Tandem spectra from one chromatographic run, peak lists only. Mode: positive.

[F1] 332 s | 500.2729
Peak m/z | 126.091 | 134.097 | 166.086 | 168.105 | 180.100 | 275.168 | 297.128 | 317.105 | 361.141 | 375.149
intensity | 56 | 38 | 43 | 100 | 95 | 38 | 36 | 36 | 62 | 85

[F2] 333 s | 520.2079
Peak m/z | 166.085 | 168.103 | 180.100 | 228.033 | 273.155 | 291.118 | 375.183 | 378.150 | 398.242 | 520.213
intensity | 36 | 39 | 100 | 32 | 71 | 20 | 28 | 33 | 58 | 20

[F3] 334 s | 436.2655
Peak m/z | 108.079 | 124.038 | 127.050 | 167.037 | 180.078 | 190.063 | 192.079 | 207.089 | 208.092 | 223.082
intensity | 9 | 88 | 12 | 15 | 27 | 9 | 11 | 100 | 13 | 12

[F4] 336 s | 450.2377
Peak m/z | 128.070 | 207.092 | 250.107 | 265.130 | 310.128 | 325.153 | 326.156 | 430.328 | 431.330 | 450.238
intensity | 7 | 5 | 6 | 5 | 12 | 100 | 24 | 50 | 19 | 9

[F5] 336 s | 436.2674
Peak m/z | 123.055 | 124.038 | 125.096 | 127.046 | 171.103 | 180.101 | 192.074 | 207.090 | 223.085 | 251.093
intensity | 11 | 100 | 12 | 12 | 12 | 41 | 10 | 48 | 34 | 9

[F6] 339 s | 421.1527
Peak m/z | 162.089 | 168.105 | 180.103 | 207.091 | 224.084 | 263.080 | 292.113 | 293.116 | 295.142 | 300.179
intensity | 78 | 34 | 56 | 33 | 34 | 46 | 43 | 47 | 100 | 36

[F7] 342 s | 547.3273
Peak m/z | 180.101 | 271.144 | 272.150 | 297.160 | 298.166 | 299.170 | 422.243 | 423.248 | 545.312 | 547.329
intensity | 11 | 11 | 36 | 39 | 100 | 24 | 85 | 30 | 9 | 63

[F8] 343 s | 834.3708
Peak m/z | 126.092 | 155.069 | 168.099 | 180.101 | 181.105 | 199.104 | 305.185 | 306.182 | 529.252 | 530.197
intensity | 6 | 6 | 4 | 100 | 11 | 5 | 11 | 4 | 4 | 12

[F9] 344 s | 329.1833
Peak m/z | 100.074 | 110.057 | 121.104 | 148.072 | 170.080 | 180.101 | 204.102 | 228.132 | 234.122 | 329.183
intensity | 13 | 11 | 9 | 14 | 19 | 9 | 10 | 9 | 9 | 100

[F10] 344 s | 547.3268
Peak m/z | 180.101 | 271.142 | 272.152 | 297.160 | 298.166 | 299.171 | 420.227 | 422.243 | 423.246 | 547.326
intensity | 22 | 13 | 49 | 41 | 100 | 25 | 11 | 64 | 30 | 45

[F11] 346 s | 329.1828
Peak m/z | 136.033 | 151.081 | 152.090 | 161.107 | 189.114 | 204.102 | 233.125 | 301.151 | 317.350 | 329.179
intensity | 14 | 20 | 24 | 15 | 13 | 16 | 13 | 16 | 15 | 100

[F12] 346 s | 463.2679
Peak m/z | 165.087 | 180.102 | 193.086 | 194.089 | 281.128 | 282.131 | 334.070 | 346.067 | 361.076 | 389.083
intensity | 17 | 62 | 29 | 17 | 100 | 27 | 20 | 18 | 33 | 17

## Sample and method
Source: Homo sapiens
Instrument: maXis
Study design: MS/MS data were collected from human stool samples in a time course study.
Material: stool
Method: maXis instrument, MS/MS
Dataset: Human Stool Study from Human Stool
